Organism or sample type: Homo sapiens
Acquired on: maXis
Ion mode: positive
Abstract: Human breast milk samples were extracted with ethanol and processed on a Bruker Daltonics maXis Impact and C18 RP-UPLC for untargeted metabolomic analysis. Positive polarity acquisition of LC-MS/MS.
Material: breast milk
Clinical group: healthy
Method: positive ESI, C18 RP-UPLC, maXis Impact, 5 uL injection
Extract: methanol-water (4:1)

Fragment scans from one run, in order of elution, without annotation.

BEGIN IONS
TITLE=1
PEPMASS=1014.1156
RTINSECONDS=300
101.0702 16
169.1358 14
183.1495 50
211.1442 51
226.1179 100
226.1517 17
227.1233 15
228.1353 16
309.1561 13
323.1697 45
327.1655 23
354.1776 37
436.2536 33
437.2522 13
440.2494 14
453.2453 25
470.2430 19
507.2225 28
511.2874 26
598.3019 23
624.3711 37
625.3737 15
640.3794 44
640.8827 26
641.3800 16
697.3709 28
862.4720 15
946.5326 18
END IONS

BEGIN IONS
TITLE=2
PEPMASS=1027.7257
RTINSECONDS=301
101.0723 29
115.0869 20
183.1494 27
198.1233 20
211.1431 49
226.1174 100
227.1241 22
244.1670 20
309.1588 26
323.1728 34
327.1661 37
339.1965 18
436.2526 45
440.2455 25
469.2712 26
470.2399 21
484.7892 21
507.2216 22
511.2835 31
598.2991 26
624.3699 26
640.3725 26
687.3819 58
687.8785 57
688.3840 25
721.4213 20
753.4423 21
1016.3282 18
END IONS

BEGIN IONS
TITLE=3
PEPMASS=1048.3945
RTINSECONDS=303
101.0722 22
183.1494 61
197.1288 19
198.1219 21
211.1433 63
215.1377 20
226.1180 100
242.1510 16
257.1235 16
323.1686 38
327.1657 29
354.1758 43
388.1597 20
408.2583 18
436.2578 37
448.2278 19
453.2408 17
470.2434 16
511.2881 43
572.3224 22
598.3010 24
624.3684 29
678.8792 16
697.3658 28
721.4161 21
729.3993 17
735.4230 19
862.4794 21
END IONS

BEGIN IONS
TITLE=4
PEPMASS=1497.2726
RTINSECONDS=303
183.1481 35
198.1259 16
211.1443 15
226.1175 100
227.1204 21
323.1696 25
327.1672 26
354.1791 19
408.2596 15
412.2544 20
422.2491 15
426.2339 19
436.2537 68
453.2435 16
464.2263 16
511.2852 28
624.3691 40
697.3735 19
905.4875 15
934.5144 14
948.5306 18
1049.5593 14
1059.6121 14
1060.6559 16
1143.6434 17
1204.6660 24
1259.6953 15
1317.2318 22
END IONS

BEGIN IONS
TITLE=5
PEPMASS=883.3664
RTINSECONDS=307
110.0720 13
115.0863 11
129.1020 12
183.1480 25
198.1234 30
211.1452 31
217.1315 13
226.1179 100
227.1194 19
309.1518 13
322.1762 14
323.1705 26
324.1697 12
327.1674 13
339.1981 10
341.1807 36
436.2529 19
452.2816 10
470.2411 10
487.2703 9
507.2240 11
511.2876 10
598.3104 11
612.3625 10
624.3638 17
625.3667 12
640.3615 22
753.4513 14
END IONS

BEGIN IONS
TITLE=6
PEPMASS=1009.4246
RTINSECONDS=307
110.0707 10
183.1501 29
198.1225 16
211.1434 28
226.1193 100
227.1179 10
257.1243 11
280.1651 11
295.1713 9
309.1564 15
323.1699 30
339.2048 11
341.1820 25
342.1837 13
396.2236 9
436.2571 25
444.2395 10
452.2837 9
470.2408 10
487.2670 11
507.2248 10
511.2870 15
598.2945 12
624.3693 15
640.3765 13
753.4379 13
905.4871 14
946.5457 9
END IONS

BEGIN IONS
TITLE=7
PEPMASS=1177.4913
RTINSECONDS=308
155.1191 8
183.1482 25
198.1252 17
211.1432 21
226.1172 100
227.1204 10
257.1252 10
309.1610 12
323.1692 16
325.2253 8
339.2035 12
341.1815 55
436.2540 26
440.2542 16
470.2502 15
511.2862 10
598.3013 10
624.3711 12
625.3818 9
640.3846 18
640.8779 15
697.3743 10
753.4432 13
887.5031 9
905.4754 9
906.4891 11
1059.6118 11
1060.6416 12
END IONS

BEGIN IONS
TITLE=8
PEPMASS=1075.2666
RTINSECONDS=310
181.0978 13
183.1488 54
197.1278 21
198.1232 22
211.1431 48
226.1186 100
226.1539 25
227.1238 21
309.1519 14
323.1713 29
327.1659 21
339.2010 18
354.1718 18
396.2217 16
436.2525 34
437.2567 16
453.2392 24
470.2429 19
484.7908 14
507.2238 19
511.2861 19
574.8329 12
598.2983 29
624.3746 23
640.3688 20
697.3656 21
753.4464 17
889.5194 15
END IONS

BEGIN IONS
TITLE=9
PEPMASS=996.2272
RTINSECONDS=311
110.0719 14
183.1489 56
197.1268 16
198.1231 20
205.1169 15
211.1438 45
226.1172 100
226.1550 16
252.1066 16
257.1245 14
268.1282 49
286.1397 40
309.1569 15
323.1699 30
325.1862 15
327.1665 21
354.1781 29
371.2291 17
381.2111 28
399.2237 17
436.2522 26
453.2429 19
507.2213 20
511.2847 22
598.2993 19
624.3678 30
697.3691 30
862.4816 17
END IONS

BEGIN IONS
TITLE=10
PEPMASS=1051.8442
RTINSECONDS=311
110.0718 38
155.1184 41
169.1331 38
183.1499 64
197.1283 32
198.1227 38
203.1204 55
205.1174 25
211.1427 57
226.1179 100
226.1578 24
227.1187 24
231.1135 20
282.1816 21
309.1592 21
323.1711 68
324.1713 22
354.1774 51
436.2565 55
452.2816 30
470.2447 24
507.2192 20
511.2894 33
598.3044 22
624.3777 49
649.4526 20
697.3713 26
862.4771 24
END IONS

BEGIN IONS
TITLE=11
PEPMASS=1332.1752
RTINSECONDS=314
101.0713 14
130.0695 15
183.1479 31
211.1437 46
217.1305 21
226.1175 100
226.1545 23
240.1021 17
268.1288 66
269.1307 23
286.1399 69
287.1423 14
323.1691 26
339.2003 21
356.1944 15
381.2115 53
382.2161 17
399.2245 60
415.2603 18
436.2525 61
470.2418 21
511.2909 32
535.3201 16
624.3660 18
697.3666 19
845.4197 17
1060.6174 18
1143.6409 21
END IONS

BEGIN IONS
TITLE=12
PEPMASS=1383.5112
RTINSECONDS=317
169.0972 25
211.1426 39
244.1657 44
268.1649 37
367.2347 39
410.2422 38
437.2208 21
453.2479 35
460.2208 23
465.2150 30
473.2383 41
480.3159 46
566.3277 39
578.3017 33
579.3038 25
584.3069 27
682.3668 37
682.8682 27
736.3627 38
737.3694 22
961.4758 33
1120.5812 21
1167.5992 35
1168.5990 22
1284.6930 35
1363.7285 100
1364.7185 69
1365.7323 42
END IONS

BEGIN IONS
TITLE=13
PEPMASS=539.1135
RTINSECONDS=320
162.9982 6
173.0056 5
238.1189 6
290.0441 6
293.0298 5
306.9509 5
307.0305 5
311.0308 6
315.1487 6
339.0448 8
355.9169 5
402.8952 10
404.3251 7
413.9036 6
433.0691 5
434.9557 5
440.0942 6
444.7798 5
451.0941 6
452.0950 6
465.1065 5
480.1148 6
480.9747 6
482.0814 5
483.0945 6
531.9172 5
537.0986 14
539.1118 100
END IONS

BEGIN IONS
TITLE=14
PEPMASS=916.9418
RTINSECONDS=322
110.0723 17
136.0723 13
183.1484 52
198.1235 16
211.1435 40
226.1180 100
226.1507 16
245.1308 17
268.1224 14
309.1544 15
323.1730 35
327.1691 14
354.1736 20
436.2537 12
444.2318 16
507.2207 18
511.2886 15
533.3102 16
552.3174 13
583.8383 15
598.3003 15
624.3754 24
626.3835 13
640.3669 25
640.8798 15
697.3672 13
753.4396 15
847.4597 12
END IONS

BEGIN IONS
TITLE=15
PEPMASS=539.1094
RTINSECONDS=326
167.0218 4
170.9465 5
212.9570 5
253.9775 5
256.9156 5
261.0210 5
293.0073 4
337.8551 5
343.0428 4
348.3938 5
368.3461 5
370.1737 4
390.4609 6
394.8656 4
411.1535 4
418.0191 4
429.0807 4
440.0749 4
445.0970 6
450.0850 4
452.0792 7
477.1522 4
480.0938 18
481.1000 5
482.0231 5
537.0978 6
537.3684 5
539.1061 100
END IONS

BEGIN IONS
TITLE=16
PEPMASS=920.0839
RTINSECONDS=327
115.0843 26
169.1398 15
183.1483 64
198.1243 20
211.1457 44
212.1374 18
226.1178 100
226.1513 21
242.1521 13
252.1075 20
280.1677 17
286.1351 15
323.1680 13
327.1662 24
339.2005 20
354.1741 37
396.2226 16
436.2356 18
444.2342 22
453.2473 24
511.2850 21
552.3101 18
574.8392 32
598.3042 24
624.3812 27
640.3718 29
640.8808 18
753.4354 24
END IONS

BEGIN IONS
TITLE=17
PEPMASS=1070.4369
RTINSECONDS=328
136.0750 16
169.1336 18
183.1485 52
197.1269 27
211.1464 48
226.1183 100
226.1558 27
227.1171 23
294.1819 19
309.1554 20
323.1699 33
324.2254 17
327.1691 42
342.1835 17
344.1942 18
354.1758 35
388.1618 21
408.2565 22
436.2562 70
470.2399 27
624.3768 25
640.3765 32
640.8842 17
753.4423 17
784.9387 19
946.5355 17
1016.0898 17
1059.6116 31
END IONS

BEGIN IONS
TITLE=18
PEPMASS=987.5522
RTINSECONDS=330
115.0866 23
120.0777 15
169.1397 17
183.1485 27
198.1233 31
205.1185 32
211.1449 65
226.1181 100
309.1566 30
323.1740 28
342.1873 17
354.1785 23
396.2223 19
397.2162 24
421.2858 20
436.2594 39
444.2325 25
452.2946 16
470.2383 17
484.7938 20
507.2255 22
527.3118 16
583.8298 15
596.8658 16
624.3810 32
640.3781 26
729.4088 19
862.4805 16
END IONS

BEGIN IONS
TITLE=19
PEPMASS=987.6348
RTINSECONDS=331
159.0940 17
183.1482 40
185.0887 17
226.1189 100
228.1349 18
257.1213 16
283.1367 16
323.1734 54
436.2514 35
440.2437 20
453.2523 18
470.2458 18
475.7893 18
484.7839 16
491.2787 18
511.2852 27
533.3038 18
569.3080 18
598.2986 36
624.3755 29
640.3823 29
641.3715 20
697.3646 17
717.9011 17
753.4433 22
881.5322 16
903.5136 20
955.7838 27
END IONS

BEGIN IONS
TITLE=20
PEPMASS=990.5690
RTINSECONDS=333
110.0703 18
169.1325 14
183.1498 27
184.1565 13
198.1243 26
199.1153 13
211.1433 21
226.1199 100
226.1577 11
245.1271 14
280.1620 12
323.1677 24
327.1671 15
339.2055 28
354.1724 14
415.2499 13
436.2566 17
447.2567 14
452.2826 13
488.2846 12
507.2200 13
598.3022 15
599.3229 12
624.3801 19
640.3806 16
640.8889 16
697.3699 18
946.5179 15
END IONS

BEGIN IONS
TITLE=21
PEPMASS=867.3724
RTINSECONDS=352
209.1312 4
258.9479 3
272.0497 3
288.9314 3
325.2297 3
421.0611 3
421.2206 3
453.1664 100
454.1695 32
455.1695 11
456.1671 7
471.1594 3
509.2585 4
520.8451 3
569.8040 4
648.8632 4
658.7819 3
682.3867 5
687.8771 3
691.0079 3
699.9124 4
703.0255 4
763.9281 3
770.4565 3
777.4600 4
788.8502 3
817.4709 3
864.5959 3
END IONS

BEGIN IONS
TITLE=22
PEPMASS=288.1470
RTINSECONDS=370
96.9983 8
116.0106 5
120.9842 6
145.0180 6
146.9716 5
211.1007 21
217.9296 7
217.9767 6
225.1135 7
229.1091 10
247.1227 52
248.1178 7
265.1296 100
266.1386 11
266.8224 6
267.1414 6
269.1195 7
282.8594 5
283.1373 11
285.1493 8
286.1861 6
288.1483 5
END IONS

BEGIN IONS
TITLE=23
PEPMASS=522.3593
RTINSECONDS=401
93.0800 2
104.1126 5
125.0000 10
145.0539 2
156.9818 3
163.0178 2
184.0286 4
184.0728 100
185.0382 3
185.0739 9
186.0757 3
190.9615 3
207.1063 2
229.0068 2
312.0816 2
321.2095 3
337.2739 2
339.2965 6
340.3001 3
341.3031 4
344.0403 2
351.0904 3
422.1118 3
442.0912 3
481.2337 2
504.3447 3
505.3479 4
522.3577 23
END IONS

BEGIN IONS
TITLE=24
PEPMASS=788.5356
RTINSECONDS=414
109.1093 5
123.1203 5
167.0445 9
170.0802 5
184.0714 100
185.0774 12
188.0104 7
193.1551 5
267.2588 7
293.9463 6
314.8728 5
337.0993 6
360.8413 5
364.1937 5
383.1418 7
395.0571 4
414.9639 7
429.1333 6
517.1094 6
592.7557 6
596.0202 5
603.5319 22
604.5316 17
605.5405 19
606.5744 5
658.1774 5
733.0199 5
786.6108 8
END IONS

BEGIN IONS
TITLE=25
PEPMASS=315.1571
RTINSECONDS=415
105.0364 6
133.1040 3
135.0054 4
148.9623 3
149.0596 7
150.0657 4
162.9662 4
166.9980 3
169.0580 4
176.9884 3
185.0294 3
189.0004 3
193.0148 3
239.1301 19
253.1350 3
255.1096 4
257.1399 12
258.1451 8
271.0072 3
271.0945 3
275.1537 100
275.2795 4
276.1553 7
279.1463 3
281.0373 3
291.1242 7
293.1624 32
294.1689 7
END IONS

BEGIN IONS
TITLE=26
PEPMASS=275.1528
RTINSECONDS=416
104.9913 1
110.9759 3
143.0359 2
146.9980 3
147.0425 3
165.0415 2
167.0180 2
189.0419 2
197.0654 1
213.0534 2
215.0335 2
216.0959 2
221.0937 2
237.1128 2
239.1305 32
240.1324 4
255.1743 2
257.1397 33
258.1458 4
275.1520 100
END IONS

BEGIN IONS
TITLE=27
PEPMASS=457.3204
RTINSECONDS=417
239.1321 14
240.1346 2
257.1427 26
258.1460 4
275.1524 100
276.1564 12
277.1858 6
293.1630 40
294.1674 8
311.1724 3
END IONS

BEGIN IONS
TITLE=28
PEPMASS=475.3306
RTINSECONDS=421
137.0276 2
193.0004 5
220.9292 2
228.9871 3
239.1322 23
240.1366 7
257.1418 38
258.1429 8
260.1479 2
275.1532 100
276.1493 5
277.0385 2
277.1737 6
284.3552 3
293.1626 51
293.3022 3
294.1747 3
298.1780 3
311.1721 4
329.1577 3
338.2401 2
339.2207 2
346.2010 2
376.2473 2
412.0307 2
426.0256 3
457.3129 4
475.3325 4
END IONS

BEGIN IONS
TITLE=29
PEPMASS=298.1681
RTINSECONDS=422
129.0666 4
149.0474 7
157.0530 3
212.1098 5
220.8781 3
229.0387 3
239.1332 17
240.1469 3
257.1414 24
261.1402 3
261.2275 3
275.1518 100
276.1523 11
276.1913 4
277.1810 3
278.1658 3
278.1867 3
280.1524 3
292.3056 3
293.1638 14
294.1732 4
END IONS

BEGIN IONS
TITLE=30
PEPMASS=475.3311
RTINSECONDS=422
183.0287 3
199.0457 2
223.1560 2
233.0173 2
239.1329 18
240.1360 4
249.0685 3
251.0433 2
257.1427 22
258.1512 4
259.1602 2
271.0346 3
275.1528 100
275.1934 6
276.1571 14
277.1515 3
293.1647 32
294.1654 7
295.1672 3
311.1720 6
409.0552 3
439.0907 3
457.3147 4
473.1973 2
END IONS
